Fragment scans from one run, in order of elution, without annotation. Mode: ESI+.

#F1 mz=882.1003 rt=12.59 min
major (over 33%): 882.0957 | moderate (8 to 33%): 880.5770,175.1280 | minor (up to 8%): 879.2586,389.2560,186.1272,754.4927,366.2285,563.3730,736.4749,157.0993,836.1688,95.0894,197.1265,624.4022,481.2523,291.2133,157.1209,457.7776,177.1021,648.4275,878.2554,331.2301,157.0818,562.1691,702.3198,194.1205,285.2452,470.1059,604.3920,117.0921,234.0887,356.2240,570.0627,708.4705,406.2509

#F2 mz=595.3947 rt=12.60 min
major (over 33%): 595.3907 | moderate (8 to 33%): 180.1018,470.2558,109.1012,593.2803,95.0894,471.2538,346.1771,389.2481,191.0246,580.4589,503.3294,447.2924,268.1551,463.3079,300.1692,546.3376,204.0883,416.1827,558.4663,592.4808,491.3201,203.1432,504.8352,576.3481,283.2622,532.1316,177.0552,246.1552,491.0022,357.7018,475.3329

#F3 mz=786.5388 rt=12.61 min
major (over 33%): 786.5360 | minor (up to 8%): 117.0898,175.1310,157.1258,563.3657,186.1261,118.0974,506.3340,593.8843,447.2872,639.4127,564.3806,720.1098,622.4358,108.0859,605.5438,126.0206,505.3421,151.0839,109.0616,407.7563,768.4750,774.7717,181.1246,585.2923,770.7110,770.8492,653.7288,273.1808,292.2112,166.1310,301.1476,339.2477,780.7382,783.4933

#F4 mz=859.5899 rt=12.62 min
major (over 33%): 859.5817 | moderate (8 to 33%): 117.0888,175.1289,115.0750 | minor (up to 8%): 505.3571,503.3247,505.3186,233.1735,787.0179,853.5798,413.8796,575.7310,826.4824,117.0551,521.4019,186.1247,548.8383,621.3911,766.3029,769.6837,157.1246,178.1239,389.2715,563.3495,619.1293,619.4169,678.0862,108.0870,435.4419,461.8016,593.3703,738.4904,137.0844,267.1652,506.3520,723.4247

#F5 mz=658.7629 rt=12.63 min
major (over 33%): 658.7645 | moderate (8 to 33%): 634.7319,634.0707,307.1102,623.4351,490.3036,175.1317,639.3369,639.3911,265.2721,188.1035,653.4100,496.9601,174.0858,390.2419,656.8976,242.0538,253.0977,332.1869,344.1687,433.2627 | minor (up to 8%): 144.0875,237.1465,363.1895,367.2917,565.3017,325.1585,549.3386

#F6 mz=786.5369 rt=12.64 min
major (over 33%): 786.5344 | minor (up to 8%): 389.2466,175.1366,621.4092,157.1276,117.0919,115.0755,184.0712,679.4606,737.4878,369.1860,736.1505,133.0829,291.2145,524.5080,186.1272,157.0967,407.2381,783.5709,759.5415,244.1607,151.0644,707.4680,449.3051,784.5312,738.5154,292.8989,303.0883,145.0998,507.3602,457.2837,136.0332,748.1650

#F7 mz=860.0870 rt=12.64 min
major (over 33%): 860.0807 | moderate (8 to 33%): 175.1344 | minor (up to 8%): 858.5677,857.6108,858.5438,535.3372,157.1208,295.1888,477.3003,514.8425,856.1639,149.0895,108.1325,709.4683,796.5194,210.1232,857.0843,145.0278,268.1615,606.4828,825.5344,309.2628,283.0076,359.1673,549.4679,118.0931,154.1030,204.1513,673.4249,853.5571,169.0730,273.2269,285.1140,189.1094,782.6802,501.2819

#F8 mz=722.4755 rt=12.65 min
major (over 33%): 722.4790 | moderate (8 to 33%): 175.1299,697.7700,720.4346,720.5745,499.7948,720.4703,233.1699,490.2967,232.1257,389.3225,260.1272,321.1893,708.9012,690.3144,608.4056,331.1793,204.0888,529.3117,124.0799,255.1694,670.1340,323.2593,361.2069,453.7836,499.4967,210.1261,353.1841,462.2841,527.3812,590.0203,181.0581,685.7258,447.2793

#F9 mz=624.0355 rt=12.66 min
major (over 33%): 622.0291 | moderate (8 to 33%): 540.0062 | minor (up to 8%): 477.9889,558.0153

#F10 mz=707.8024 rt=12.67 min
major (over 33%): 707.7976 | moderate (8 to 33%): 117.0891,313.2018,184.0721,124.0777,177.1113,175.1328,107.0282 | minor (up to 8%): 431.2764,587.3404,705.4890,705.0931,203.0920,438.2872,540.6584,137.1088,662.1262,285.1073,519.8262,151.0797,232.1317,582.8922,120.0933,244.1421,256.1367,331.2029,433.2626,460.7929,675.3682,411.2480,540.6075,564.0012,650.4052,163.1048,683.7781

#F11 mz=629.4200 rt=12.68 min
major (over 33%): 629.4145 | moderate (8 to 33%): 117.0906,175.1313,627.4484,553.3579,447.2835,621.4204,505.3360,447.3197,174.0729,319.1663,435.2587,536.3542,158.0936 | minor (up to 8%): 178.1292,347.1955,347.1624,388.7481,353.1916,195.1396,595.3936,627.6362,589.4017,169.1040,437.2961,449.2727,172.1077,496.3082

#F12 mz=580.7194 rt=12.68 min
major (over 33%): 580.7168 | moderate (8 to 33%): 260.0662,375.2372,447.2973,389.2484,561.4806,578.7260,357.8936,176.1136,393.2909,441.9404,402.7364,517.9720,142.9387,204.1826,162.9036,186.1299,220.0905,277.2133,313.1982,380.2389,267.0513,316.2097,522.3431,271.2338,342.7156,109.1011,249.1397,485.3210,503.3426

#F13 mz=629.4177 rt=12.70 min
major (over 33%): 629.4152 | moderate (8 to 33%): 175.1302,627.4704,431.2668,389.2456 | minor (up to 8%): 521.3293,377.2144,611.9008,623.3705,174.1436,217.0864,563.3686,171.0714,436.2599,412.7265,507.3191,627.4268,364.2772,179.0282,467.8062,113.0950,311.1798,541.3575,627.7770,151.0888,566.3716

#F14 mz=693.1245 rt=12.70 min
major (over 33%): 693.1227 | moderate (8 to 33%): 567.3357,690.7798,394.2915,653.4282,447.2870 | minor (up to 8%): 358.2815,423.2483,389.2531,436.2148,384.8940,689.0667,194.0844,157.1042,539.3543,108.0829,478.5839,166.1284,691.4973,177.1079,253.2655,690.6700,395.2563,644.7532,576.1514,281.0857,371.2286,432.2666,460.8356,490.2879,155.1026,306.2007,690.2025

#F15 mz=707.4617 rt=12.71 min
major (over 33%): 707.4659 | moderate (8 to 33%): 505.3162,175.1289,608.8818,611.3638,667.9153,375.2294,545.3703 | minor (up to 8%): 664.9150,258.0866,542.3359,645.0767,401.9141,115.0783,599.6796,651.0753,362.2137,554.6771,634.4203,285.2283,663.7659,164.9245,578.3652,315.1772,503.3069,521.3247,570.3714,614.3895,687.7377,704.6526,338.1842

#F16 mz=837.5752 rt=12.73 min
major (over 33%): 837.5709 | moderate (8 to 33%): 175.1340,157.1184,834.5434 | minor (up to 8%): 117.0925,679.4456,834.2036,834.8607,115.0761,448.2767,465.4398,796.7290,607.4144,389.0870,97.0663,166.1306,215.1450,495.1871,359.9258,470.0583,525.3540,108.0868,187.0569,672.4905,195.1449,429.2814,650.7047,168.1117,433.2794,348.2495,447.2947,725.4463,263.1972,255.1535,292.2589,623.4401

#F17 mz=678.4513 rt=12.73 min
major (over 33%): 678.4487 | moderate (8 to 33%): 675.4406,380.2246,175.1342,523.3008,488.4727,389.2740,654.1716,623.4252,319.0295,460.1694,639.3875,189.1586,321.2398 | minor (up to 8%): 676.6456,120.1151,364.2334,665.8647,505.3226,321.8653,424.2422,367.8488,519.3409,447.2808,196.0885,374.2033,383.7313,579.3900,177.1160,321.2063,405.3406,461.7846,548.8605,259.2036,649.1268,676.0815

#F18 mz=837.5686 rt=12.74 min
major (over 33%): 837.5729 | moderate (8 to 33%): 834.8845 | minor (up to 8%): 834.2145,621.4198,834.5754,834.5134,607.3958,835.2324,233.1846,190.1425,795.5191,669.0936,679.4341,166.1357,835.8552,559.0352,563.3578,761.4514,108.0827,175.1320,796.2797,389.2547,374.2277,737.4307,796.2442,453.2749,565.8412,115.0791,179.1187,208.1373,334.2103,778.7764,213.0383,686.6589,198.0722,649.2687

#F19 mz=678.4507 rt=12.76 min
major (over 33%): 678.4459 | moderate (8 to 33%): 523.3087,639.3888,621.4232,675.6940,676.0665,676.7859,467.3007 | minor (up to 8%): 448.3033,149.0968,108.0878,233.1783,509.5096,661.4631,175.1330,389.2492,505.3315,156.0906,489.7988,505.4164,602.7293,137.1100,403.2300,543.9907,644.4752,655.8472,363.1536,430.7328,453.2919,475.2743,676.1234,247.1396,314.6580,130.0854,468.2797,488.4651

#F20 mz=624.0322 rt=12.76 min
major (over 33%): 622.0287 | moderate (8 to 33%): 540.0045 | minor (up to 8%): 558.0159,477.9903

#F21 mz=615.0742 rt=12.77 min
major (over 33%): 615.0710 | moderate (8 to 33%): 467.2958 | minor (up to 8%): 117.0940,389.2643,419.2605,613.3965,313.1932,395.6625,585.7690,445.2741,613.0697,400.2281,157.1073,433.2561,431.7537,612.3917,255.1884,101.0988,217.1082,146.1011,194.0819,233.1365,351.2232,529.6643,591.7231,601.3718,395.7179,396.0783

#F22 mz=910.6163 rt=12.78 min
major (over 33%): 910.6218 | moderate (8 to 33%): 117.0955,175.1307 | minor (up to 8%): 157.1227,679.4520,521.3200,505.3260,563.3727,839.5655,310.7060,313.1891,737.4092,494.2752,627.4117,715.4493,429.7339,872.7701,133.0783,137.1007,363.2599,586.0677,795.5293,854.2139,104.0514,108.0859,305.9847,351.2643,492.1316,790.8750,860.6070,907.1343,468.3597,908.9194,902.3254,305.1463,349.2516

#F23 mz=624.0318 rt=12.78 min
major (over 33%): 622.0287 | moderate (8 to 33%): 540.0049 | minor (up to 8%): 477.9877

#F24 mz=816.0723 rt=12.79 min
major (over 33%): 117.0904,137.1068,115.0795,563.3674,157.1238,184.0732,175.1334,103.0739 | moderate (8 to 33%): 621.4172,233.1763,545.3610,180.1136,318.1521,646.1689,448.2958,334.1812,510.8313,179.1160,607.3702,663.3813,389.2517,775.2316,717.1488,813.5146,207.9967,311.2222,695.6424,353.9288,607.3211,661.3991,761.1746,118.0909,289.1067,790.4944,291.2289,728.1483

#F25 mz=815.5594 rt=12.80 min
major (over 33%): 815.5546 | minor (up to 8%): 117.0919,184.0716,175.1291,563.3589,679.4425,157.1006,115.0772,412.2212,411.2910,157.1192,313.1911,447.2938,173.1167,552.5385,211.1081,480.2440,585.3597,725.4867,100.0906,286.1620,535.3130,311.2079,622.4102,621.4078,813.6138,611.3741,137.1065,232.1256,301.2236,724.5118,334.7053,419.2127,795.5665,754.1539,812.5231

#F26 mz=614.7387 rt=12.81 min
major (over 33%): 614.7394 | moderate (8 to 33%): 108.0847,563.3605,447.2933,117.0949,505.3342,391.2267,255.1503,329.1361 | minor (up to 8%): 612.7307,229.1516,477.7917,613.1420,389.2490,133.0842,392.2338,553.8638,172.8408,175.1335,464.2967,562.3750,238.1405,255.2330,430.3942,521.3251,533.3463,582.3878,549.3279,380.7430,407.2420,590.0493

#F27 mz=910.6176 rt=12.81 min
major (over 33%): 910.6168 | moderate (8 to 33%): 854.5731 | minor (up to 8%): 679.4722,291.2119,907.6146,579.3707,908.5938,157.1167,390.2577,715.6680,726.8707,232.1287,137.1053,881.3221,415.1721,306.9777,309.3114,469.3120,166.1203,215.1495,712.8069,233.1778,389.2518,447.2866,479.1674,587.3018,907.9177,117.0917,278.0742,118.0909,206.1267,302.2009,221.1547,347.1992,477.2786,659.3125

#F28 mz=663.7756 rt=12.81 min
major (over 33%): 663.7742 | moderate (8 to 33%): 622.0266,524.4797,365.2007,175.1339,661.9718,661.4388,108.0828,157.1223,539.9929,389.2473,403.2397,233.1729,476.9655 | minor (up to 8%): 621.4139,188.1008,349.2790,440.2559,195.1477,549.3559,643.4430,446.7817,448.2721,417.2672,468.2719,215.1612,447.2950,466.8018,519.9669,661.4750,157.1016,221.0600

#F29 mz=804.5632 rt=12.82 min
major (over 33%): 157.1222,621.4187,505.3304,117.0916,563.3726,389.2498,679.4567,175.1327,186.1223,331.2073,447.2889,622.4169,313.1987,737.5055,115.0727,448.2952,157.1038,176.1310,738.4875,795.5469 | moderate (8 to 33%): 487.3185,390.2551,796.5295,545.3132,233.1760,255.1464,802.5230,506.3353,244.1732,677.4365,802.0258,430.2810,445.2818,680.4589,148.0634,720.4731

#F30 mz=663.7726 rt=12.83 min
major (over 33%): 663.7740 | moderate (8 to 33%): 622.0301,233.1766,523.4702 | minor (up to 8%): 481.2827,363.1980,505.3392,638.7687,639.0876,436.2625,429.2791,545.3710,305.1498,197.0568,389.2412,150.0778,519.8270,353.2437,563.3657,653.2048,109.1024,646.4067,175.1344,390.2451,467.3242,417.7552,570.8610,139.0370,157.1252,491.3363,646.1732,447.2698,609.8152,660.8926,662.1065,111.0576

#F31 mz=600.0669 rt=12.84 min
major (over 33%): 600.0627 | moderate (8 to 33%): 331.2110,598.3572,419.2634,380.2438,448.3029,496.3348,108.0863,582.7289,389.2427,447.6992,580.8519,593.3897,304.0627 | minor (up to 8%): 109.0762,247.1333,598.0641,166.0865,233.1715,437.7915,157.1241,165.0831,313.2022,340.1047,505.3221,546.8290,185.1158,273.1756

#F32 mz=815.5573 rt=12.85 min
major (over 33%): 815.5565 | minor (up to 8%): 389.2440,563.3738,233.1736,184.0713,505.3340,811.5217,447.2961,679.4554,405.2246,790.2039,761.4933,737.4930,175.1354,795.5505,812.5658,606.8751,621.4137,174.0702,564.3837,273.2035,157.1196,176.1364,637.9540,770.3295,459.2692,703.1321,724.9407,756.7307,761.2050,323.1697

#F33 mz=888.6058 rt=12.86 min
major (over 33%): 888.6020 | minor (up to 8%): 433.2707,419.2529,229.1095,725.9431,880.5723,885.5460,208.1805,834.3052,337.2590,475.2939,712.1374,435.6747,210.1146,224.1647,413.3657,687.3843,878.5832,186.1277,542.8172,589.4502,756.3475,301.2237,115.0737,215.1233,883.5869,102.1016,108.0870,149.1333,168.1401,180.0993,293.8295,375.2295,438.2998,595.4132,855.0931

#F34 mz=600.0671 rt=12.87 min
major (over 33%): 600.0643 | moderate (8 to 33%): 593.3861,598.3669,447.2909,137.1054,409.2596,505.3158,598.4103,597.4432,389.2520,404.6919,375.1833,540.3533,209.1033,217.0688,482.2831,174.0702,299.1720,185.1077,331.1765,175.0641,353.8877,180.0921,197.1071,237.1312,511.8575,395.1601,583.3730

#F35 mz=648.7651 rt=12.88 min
major (over 33%): 648.7640 | moderate (8 to 33%): 108.0854,646.4068,447.2885,175.1316,377.2406 | minor (up to 8%): 561.3640,137.1007,390.2495,233.1801,389.2534,433.2810,319.1747,377.2102,506.3342,351.1375,419.2617,207.1222,645.5873,435.2514,518.6245,613.3984,644.6248,388.2278,103.0406,439.2773,596.2487,624.0773,595.7388,607.3948,463.2398

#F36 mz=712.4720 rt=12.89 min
major (over 33%): 712.4724 | moderate (8 to 33%): 664.4389 | minor (up to 8%): 175.1305,567.3463,709.7864,470.9562,710.4611,451.2646,495.2580,588.8269,643.7581,708.7419,333.1896,476.2996,710.1221,489.3145,447.2699,431.7717,433.7534,576.8873,628.3843,708.1755,709.1273,520.3029,561.3528,505.3305,554.2507,708.8112,709.4706,518.3209,369.0751,585.3502,157.0294,186.1163,322.7050

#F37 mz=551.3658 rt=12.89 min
major (over 33%): 551.3687 | moderate (8 to 33%): 549.3698,157.1017,174.0824,280.2722,549.6924,115.0804,195.0977,156.0981,503.7312,343.2119,175.0693,232.1067,296.0803,391.2255,429.2843,488.1882,281.2909,349.1803,535.6447,215.0591,495.2536,267.1977,279.2742,380.2384,423.7398,177.0128,235.0426,313.2687,519.3228,299.1720,389.2484

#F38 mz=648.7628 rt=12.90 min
major (over 33%): 648.7630 | moderate (8 to 33%): 117.0918 | minor (up to 8%): 175.1348,166.0870,215.9296,410.2417,177.1134,646.7432,447.2913,505.3414,147.1156,493.2908,333.2030,137.1147,391.2238,439.2877,212.7886,261.1360,625.0610,179.1134,193.1179,609.4022,647.1052,647.1854,438.7816,631.6962,388.2444,301.1822,469.3222,262.1275,367.2078,464.1955

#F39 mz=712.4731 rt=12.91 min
major (over 33%): 712.4700 | moderate (8 to 33%): 157.1217,115.0747,175.1333,691.0937 | minor (up to 8%): 413.2603,491.2755,709.4471,622.4180,389.2435,476.2964,404.2635,563.4000,664.1197,643.6570,195.1282,332.1615,370.1694,671.4141,423.9036,254.1372,296.9214,199.0958,321.1873,396.2130,688.4541,188.1008,189.1750,305.1533,657.7191,370.8282,469.1827,515.2850,627.4616,133.0875,157.1017

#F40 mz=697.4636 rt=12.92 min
major (over 33%): 697.4599 | moderate (8 to 33%): 695.5176,639.3987,157.1230,146.0891,175.1330,657.3364,371.2369,407.2300,673.0978 | minor (up to 8%): 375.2382,487.2783,693.1356,321.2171,613.8814,526.3168,133.0895,144.0779,233.1756,467.8042,604.4309,261.1296,397.2755,678.1155,678.4714,546.3513,381.2413,401.2440,233.1365,326.0240

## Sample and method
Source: Homo sapiens
Instrument: maXis
Preparation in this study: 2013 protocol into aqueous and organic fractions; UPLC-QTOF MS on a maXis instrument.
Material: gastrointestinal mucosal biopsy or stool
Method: aqueous extract, maXis
Dataset: Human dataset
Repository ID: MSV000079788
